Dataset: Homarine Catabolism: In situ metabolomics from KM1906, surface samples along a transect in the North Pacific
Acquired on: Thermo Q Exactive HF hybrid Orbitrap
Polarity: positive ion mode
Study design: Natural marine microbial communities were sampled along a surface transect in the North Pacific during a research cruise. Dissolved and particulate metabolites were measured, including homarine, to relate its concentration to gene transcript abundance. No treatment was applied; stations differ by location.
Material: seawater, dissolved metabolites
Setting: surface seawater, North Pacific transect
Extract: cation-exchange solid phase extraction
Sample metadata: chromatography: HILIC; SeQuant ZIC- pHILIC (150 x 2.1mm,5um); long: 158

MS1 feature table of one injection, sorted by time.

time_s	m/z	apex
1228	81.070	1.9e4
1229	412.888	1.9e4
1229	172.116	1.7e4
1230	116.002	4.0e4
1230	216.159	1.8e4
1230	170.118	1.6e4
1230	473.897	1.9e4
1230	229.199	1.5e4
1231	358.877	1.6e4
1232	77.039	5.4e4
1232	120.972	4.5e4
1232	274.894	2.9e4
1232	176.093	2.5e4
1232	111.044	2.4e4
1232	404.858	1.7e4
1232	108.045	1.7e4
1233	125.038	3.3e4
1233	170.096	1.5e4
1234	220.925	8.8e4
1234	125.107	1.5e4
1235	103.087	2.0e4
1235	124.041	1.9e4
1236	130.958	1.7e4
1237	227.261	2.0e4
1238	124.050	1.9e4
1238	335.978	1.8e4
1238	381.880	1.6e4
1239	230.140	2.0e4
1240	420.332	1.7e4
1240	362.928	1.7e4
1240	158.118	1.5e4
1241	294.952	5.9e4
1241	279.903	2.6e4
1241	210.930	1.8e4
1241	333.055	1.6e4
1243	107.967	2.1e4
1243	392.960	1.8e4
1243	198.950	1.7e4
1243	552.871	1.6e4
1244	136.950	6.6e4
1244	78.956	4.5e4
1244	211.169	1.7e4
1244	334.090	1.7e4
1244	140.107	1.6e4
1244	193.095	1.6e4
1244	218.936	8.3e4
1244	124.041	2.8e4
1244	261.143	2.5e4
1244	373.946	1.6e4
1245	294.972	1.9e4
1245	218.895	1.6e4
1246	106.972	2.4e4
1246	380.899	2.3e4
1246	91.030	1.6e4
1247	416.847	1.6e4
1247	300.928	1.6e4
1248	124.051	2.2e4
1249	109.076	1.8e4
1249	233.122	1.8e4
1249	453.881	1.6e4
1250	302.881	1.6e4
1250	412.888	1.5e4
1251	276.921	1.6e4
1252	198.149	2.4e4
1252	141.139	2.0e4
1252	356.280	1.5e4
1253	304.937	1.7e4
1253	100.025	1.7e4
1253	207.018	1.6e4
1254	176.962	2.1e4
1254	113.096	1.8e4
1254	358.918	1.7e4
1254	421.873	1.6e4
1254	183.138	1.6e4
1256	322.867	2.1e4
1256	227.264	1.9e4
1257	89.035	3.6e4
1257	502.881	2.3e4
1257	316.188	2.1e4
1257	215.164	2.1e4
1257	475.893	1.5e4
1258	195.088	2.0e4
1258	195.138	1.5e4
1258	136.062	1.8e4
1258	178.123	1.5e4
1260	274.274	1.8e4
1261	164.107	1.5e4
1262	217.107	4.6e4
1262	136.076	2.1e4
1262	226.904	1.8e4
1263	141.051	5.9e4
1263	130.159	5.7e4
1263	150.091	1.7e4
1264	213.077	2.1e4
1264	416.373	1.6e4
1264	108.045	1.6e4
1264	280.162	1.5e4
1265	188.128	2.4e4
1265	121.101	1.9e4
1265	265.177	1.8e4
1269	240.142	1.9e4
1269	355.368	1.8e4
1269	334.090	1.8e4
1269	165.091	1.6e4
1269	492.324	1.6e4
1269	236.898	1.5e4
1269	128.071	1.5e4
1270	77.039	4.7e4
1270	135.067	2.0e4
1270	259.916	1.9e4
1270	233.967	1.5e4
1271	336.859	2.2e4
1271	174.113	1.9e4
1271	273.960	1.6e4
1272	229.072	7.4e4
1272	211.096	2.7e4
1272	237.076	1.9e4
1272	179.064	1.7e4
1272	424.263	1.6e4
1272	496.872	1.5e4
1272	202.144	2.1e4
1272	102.055	1.7e4
1272	156.991	1.5e4
1273	181.939	2.7e4
1273	151.097	2.0e4
1273	381.880	1.8e4
1273	552.871	1.5e4
1274	298.902	2.5e4
1274	414.836	1.9e4
1274	370.982	1.9e4
1274	216.159	1.8e4
1274	209.153	1.7e4
1275	315.920	3.2e4
1275	98.060	2.2e4
1275	124.041	2.1e4
1275	421.873	1.8e4
1276	378.902	3.4e4
1276	462.147	2.1e4
1276	214.905	1.6e4
1277	143.040	7.6e4
1277	227.264	1.7e4
1277	128.082	1.6e4
1277	164.971	1.5e4
1278	105.043	4.0e4
1278	198.185	2.9e4
1278	185.154	2.1e4
1278	230.175	1.8e4
1278	375.887	1.7e4
1278	158.117	1.6e4
1278	178.123	1.6e4
1279	239.128	2.9e4
1279	171.101	2.7e4
1279	230.140	2.3e4
1279	141.139	2.0e4
1279	211.062	1.8e4
1279	117.066	1.7e4
1279	173.081	1.7e4
1279	159.149	1.6e4
1280	166.050	1.8e4
1280	234.115	1.6e4
1280	72.045	1.5e4
1281	304.248	2.9e4
1281	373.946	2.1e4
1281	316.954	1.9e4
1281	447.347	1.6e4
1282	142.061	4.2e4
1282	197.017	2.7e4
1282	182.027	1.7e4
1282	81.070	1.5e4
1283	104.107	1.6e4
1285	351.937	3.9e4
1285	299.943	1.8e4
1285	111.044	1.6e4
1286	338.870	2.2e4
1288	313.996	2.0e4
1288	276.921	1.7e4
1288	129.066	1.6e4
1288	456.883	1.6e4
1289	375.937	4.7e4
1290	185.117	2.7e4
1290	218.984	1.8e4
1291	74.061	8.4e4
1291	280.899	2.9e4
1291	297.960	2.9e4
1291	218.895	2.5e4
1291	159.065	2.1e4
1291	404.859	1.7e4
1291	183.138	1.5e4
1291	170.118	1.5e4
1292	122.006	4.9e4
1292	346.982	2.8e4
1292	380.858	2.2e4
1292	119.062	1.8e4
1292	506.852	1.7e4
1292	120.024	1.7e4
1293	212.936	2.7e4
1293	213.160	2.4e4
1293	274.937	2.1e4
1293	362.928	1.7e4
1294	217.950	2.9e4
